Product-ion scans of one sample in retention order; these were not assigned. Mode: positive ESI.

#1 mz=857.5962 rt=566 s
Major (15-100%): 195.0356	857.5932
Minor (0-15%): 116.9691	663.5557	762.5064	774.5559	792.5400	797.4764	798.4985	822.5826

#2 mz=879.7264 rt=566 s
Major (15-100%): 685.5540	879.7278
Minor (0-15%): 59.0644	184.0738	317.2051	575.4985	577.5151	578.5295	597.4764	685.4459

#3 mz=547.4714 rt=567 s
Major (15-100%): 427.0114	547.4715
Minor (0-15%): 83.0901	305.1393	319.2698	487.0377

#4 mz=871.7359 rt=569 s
Major (15-100%): 871.7275
Minor (0-15%): 195.0388	277.2251	577.5223	579.5497	589.4701	589.4891	600.5135	615.4941	868.9167

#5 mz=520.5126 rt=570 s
Major (15-100%): 236.2437	264.2690	503.3066
Minor (0-15%): 148.0688	184.0780	252.2690	264.2958

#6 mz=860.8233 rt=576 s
Major (15-100%): 547.4715	549.4888	573.4893	575.5036	601.5155	843.7090	860.8180
Minor (0-15%): 195.0375	561.4677	782.5807

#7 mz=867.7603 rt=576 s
Major (15-100%): 569.4579	570.4583	571.4714	572.4744	573.4893	574.4890	595.4702	596.4737	598.4951	850.7006

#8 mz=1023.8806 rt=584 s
Major (15-100%): 1023.8784
Minor (0-15%): 184.0734	195.0387	635.4576	741.6208	767.6464	941.7187	971.7368	988.5353	1020.6537

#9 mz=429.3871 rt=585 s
Major (15-100%): 163.1141	165.0909	177.0961	191.1096	195.0351	205.1213	235.0652	371.0541
Minor (0-15%): 149.0959	175.1146

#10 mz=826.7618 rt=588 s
Major (15-100%): 826.7562
Minor (0-15%): 311.2687	493.4206	495.4367	521.4557	547.4717	549.4875	550.4894	575.4952	808.6915

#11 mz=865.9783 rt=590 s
Major (15-100%): 550.4914	551.4896	552.4987	575.4962	576.5124	577.5148	578.5131	579.5322	580.5304	835.6680

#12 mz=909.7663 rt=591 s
Major (15-100%): 597.4857	599.4989	824.6796	909.7595
Minor (0-15%): 59.0646	337.2763	595.4668	877.7037	877.7396	906.8856

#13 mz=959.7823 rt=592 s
Major (15-100%): 959.7742
Minor (0-15%): 59.0644	823.6680	827.6565	874.6975	899.6622	899.7054	901.7013	956.6394	956.7257

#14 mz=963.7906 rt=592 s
Major (15-100%): 652.5399	963.7836
Minor (0-15%): 59.0635	373.2171	628.5373	650.5164	663.4988	899.7177	946.7211	959.7299

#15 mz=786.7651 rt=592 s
Major (15-100%): 184.0726	264.2697	786.7686
Minor (0-15%): 236.2401	504.5105	516.5176	530.5321	784.1054

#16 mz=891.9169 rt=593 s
Major (15-100%): 575.4971	576.5015	577.5120	578.5186	579.5247	580.5278	603.5259	604.5359	605.5366	874.7434

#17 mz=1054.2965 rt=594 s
Major (15-100%): 973.7293	1054.2968
Minor (0-15%): 184.0760	281.0529	355.0689	429.0910	503.1122	799.2113	973.7040	1037.2645

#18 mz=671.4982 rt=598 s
Major (15-100%): 197.0817	671.5008
Minor (0-15%): 108.0746	173.1451	197.8844	589.4172	653.4803

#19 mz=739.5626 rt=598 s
Major (15-100%): 369.3528	739.5684
Minor (0-15%): 123.1184	147.1229	161.1327	197.0825	197.1013	369.3661	370.3519	370.3773

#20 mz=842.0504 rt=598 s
Major (15-100%): 184.0713	559.5770	571.4710	578.5262	580.5297	628.9872	630.0001	809.7354
Minor (0-15%): 561.5692	827.7015

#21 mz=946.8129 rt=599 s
Major (15-100%): 599.5030	649.5178	651.5327	929.7570
Minor (0-15%): 313.2502	597.4897	601.5161	624.5103	625.5115	647.5002

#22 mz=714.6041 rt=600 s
Major (15-100%): 369.3535	714.6046
Minor (0-15%): 135.1156	147.1203	161.1337	233.2253	259.2439	287.2740	367.3381	385.3449

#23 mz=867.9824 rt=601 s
Major (15-100%): 262.2495	265.2723	354.3755	563.4930	579.5208	580.5306	585.6038	586.5884	611.6086	864.9535

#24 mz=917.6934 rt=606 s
Major (15-100%): 917.6973
Minor (0-15%): 549.4870	601.5196	602.5207	603.5299	603.5704	604.5388	827.6453	899.8558	914.7704

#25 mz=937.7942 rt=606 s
Major (15-100%): 852.7096	937.7909
Minor (0-15%): 59.0640	851.7150

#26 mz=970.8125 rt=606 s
Major (15-100%): 623.5030	625.5166	649.5182	697.5161	953.7547
Minor (0-15%): 339.2911	623.5317	671.4965	852.7277	905.6356

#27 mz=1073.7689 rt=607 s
Major (15-100%): 195.0353	1073.7666
Minor (0-15%): 116.9696	621.2815	623.5056	625.5202	851.7147	879.7200	901.7250	1013.6747

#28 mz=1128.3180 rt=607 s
Major (15-100%): 1128.3164
Minor (0-15%): 281.0500	355.0721	429.0883	503.1010	1111.2892	1124.6605

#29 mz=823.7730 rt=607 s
Major (15-100%): 523.4635	524.4728	525.4799	526.4813	549.4790	550.4827	552.4979	576.5100	577.5095	578.5123

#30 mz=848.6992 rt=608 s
Major (15-100%): 548.4741	549.4820	550.4901	551.4937	574.4898	575.4945	576.5056	577.5088	603.5248	831.7335

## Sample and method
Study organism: Homo sapiens/Rattus norvegicus
Method: QTOF positive mode
Study: Metabolomics Workbench ST000661 - GNPS - CHOICE clinical weight loss study
MassIVE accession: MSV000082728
